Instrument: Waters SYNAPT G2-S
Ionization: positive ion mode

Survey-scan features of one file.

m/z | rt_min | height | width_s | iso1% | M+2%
182.689 | 13.52 | 4.3e2 | 5 | - | -
115.827 | 13.52 | 4.1e2 | 13 | - | -
115.277 | 13.52 | 4.1e2 | 13 | - | -
114.067 | 13.52 | 3.8e2 | 11 | - | -
687.205 | 13.54 | 4.6e2 | 14 | - | -
115.359 | 13.54 | 4.0e2 | 13 | - | -
114.129 | 13.55 | 4.6e2 | 18 | - | -
115.220 | 13.55 | 4.0e2 | 8 | - | -
115.991 | 13.55 | 3.9e2 | 6 | - | -
115.814 | 13.57 | 5.2e2 | 7 | - | -
182.750 | 13.57 | 5.1e2 | 7 | - | -
114.154 | 13.57 | 4.1e2 | 40 | - | -
115.677 | 13.59 | 5.9e2 | 3 | - | -
180.434 | 13.59 | 3.9e2 | 12 | - | -
115.291 | 13.62 | 4.6e2 | 15 | - | -
284.333 | 13.62 | 4.2e2 | 5 | - | -
299.110 | 13.64 | 9.9e2 | 37 | - | -
114.038 | 13.64 | 4.2e2 | 12 | - | -
114.096 | 13.64 | 4.1e2 | 8 | - | -
182.790 | 13.66 | 4.0e2 | 12 | - | -
115.295 | 13.71 | 3.8e2 | 10 | - | -
315.084 | 13.74 | 8.9e2 | 19 | - | -
401.120 | 13.74 | 6.4e2 | 20 | - | -
385.147 | 13.74 | 5.1e2 | 7 | - | -
306.308 | 13.74 | 4.2e2 | 14 | - | -
557.220 | 13.74 | 3.8e2 | 8 | - | -
254.102 | 13.75 | 1.5e3 | 21 | - | -
212.237 | 13.79 | 5.0e2 | 23 | - | -
810.370 | 13.81 | 4.4e2 | 6 | - | -
573.196 | 13.81 | 4.0e2 | 5 | - | -
236.149 | 13.82 | 7.1e2 | 24 | - | -
136.061 | 13.82 | 4.1e2 | 27 | - | -
487.157 | 13.82 | 3.7e2 | 21 | - | -
283.129 | 13.86 | 5.6e2 | 17 | - | -
227.111 | 13.86 | 3.8e2 | 15 | - | -
762.213 | 13.89 | 1.5e3 | 7 | - | -
299.151 | 13.89 | 8.5e2 | 9 | - | -
126.055 | 13.89 | 6.9e2 | 24 | - | -
612.179 | 13.91 | 6.6e2 | 24 | 40 | -
836.243 | 13.93 | 1.7e3 | 5 | - | -
799.248 | 14.01 | 4.4e2 | 12 | 57 | 59
306.305 | 14.01 | 3.7e2 | 16 | - | -
688.198 | 14.09 | 5.9e2 | 22 | - | -
117.102 | 14.13 | 7.7e2 | 35 | - | -
172.153 | 14.13 | 6.1e2 | 26 | - | -
208.169 | 14.13 | 5.9e2 | 10 | - | -
126.056 | 14.14 | 3.9e2 | 7 | - | -
542.565 | 14.16 | 4.2e2 | 26 | - | -
415.036 | 14.19 | 1.2e3 | 108 | 40 | -
516.540 | 14.19 | 5.0e2 | 19 | - | -
422.472 | 14.19 | 4.8e2 | 18 | - | -
341.018 | 14.21 | 1.3e3 | 31 | 30 | -
688.194 | 14.23 | 7.5e2 | 15 | - | -
207.032 | 14.23 | 6.1e2 | 42 | - | -
221.085 | 14.23 | 3.7e2 | 27 | - | -
279.093 | 14.25 | 6.0e2 | 18 | - | -
429.088 | 14.29 | 7.2e2 | 8 | - | -
417.033 | 14.29 | 4.0e2 | 17 | - | -
459.471 | 14.33 | 6.6e2 | 17 | 40 | -
281.051 | 14.34 | 1.7e3 | 38 | - | -
570.596 | 14.34 | 9.9e2 | 24 | - | -
282.053 | 14.34 | 6.0e2 | 5 | - | -
808.735 | 14.34 | 4.7e2 | 12 | - | -
439.169 | 14.34 | 4.3e2 | 12 | - | -
613.179 | 14.36 | 6.6e2 | 16 | - | -
762.206 | 14.36 | 5.9e2 | 5 | - | -
848.766 | 14.38 | 4.8e2 | 8 | 50 | -
794.722 | 14.38 | 4.2e2 | 18 | 43 | 85
326.966 | 14.41 | 7.2e2 | 42 | - | -
810.755 | 14.41 | 5.0e2 | 16 | - | -
848.773 | 14.43 | 5.1e2 | 10 | 48 | -
817.666 | 14.43 | 4.4e2 | 15 | 56 | -
810.747 | 14.48 | 5.5e2 | 11 | - | -
822.750 | 14.48 | 4.9e2 | 12 | - | -
571.598 | 14.48 | 4.7e2 | 33 | - | -
796.739 | 14.48 | 4.4e2 | 15 | - | -
266.999 | 14.51 | 7.3e2 | 44 | - | -
522.596 | 14.58 | 1.1e3 | 34 | 38 | -
357.067 | 14.59 | 4.7e2 | 75 | - | -
357.013 | 14.63 | 3.9e2 | 12 | - | -
705.131 | 14.65 | 4.6e2 | 7 | - | -
169.134 | 14.66 | 4.1e2 | 17 | - | -
688.200 | 14.68 | 1.1e3 | 45 | - | -
552.634 | 14.71 | 7.2e2 | 30 | - | -
779.158 | 14.71 | 4.2e2 | 7 | - | -
230.246 | 14.77 | 6.0e2 | 18 | - | -
423.197 | 14.77 | 5.2e2 | 24 | 35 | -
689.200 | 14.77 | 4.2e2 | 14 | - | -
503.107 | 14.81 | 5.2e2 | 7 | - | -
614.189 | 14.85 | 4.0e2 | 7 | - | -
285.335 | 14.85 | 4.0e2 | 15 | - | -
799.247 | 14.90 | 4.0e2 | 35 | - | -
522.599 | 15.02 | 4.6e2 | 6 | - | -
780.149 | 15.03 | 4.2e2 | 35 | - | -
326.378 | 15.08 | 8.6e2 | 33 | 18 | -
194.154 | 15.08 | 6.1e2 | 22 | - | -
212.237 | 15.13 | 4.9e2 | 7 | - | -
763.216 | 15.17 | 4.7e2 | 21 | - | -
763.221 | 15.25 | 4.9e2 | 12 | - | -
836.223 | 15.29 | 5.0e2 | 13 | - | -
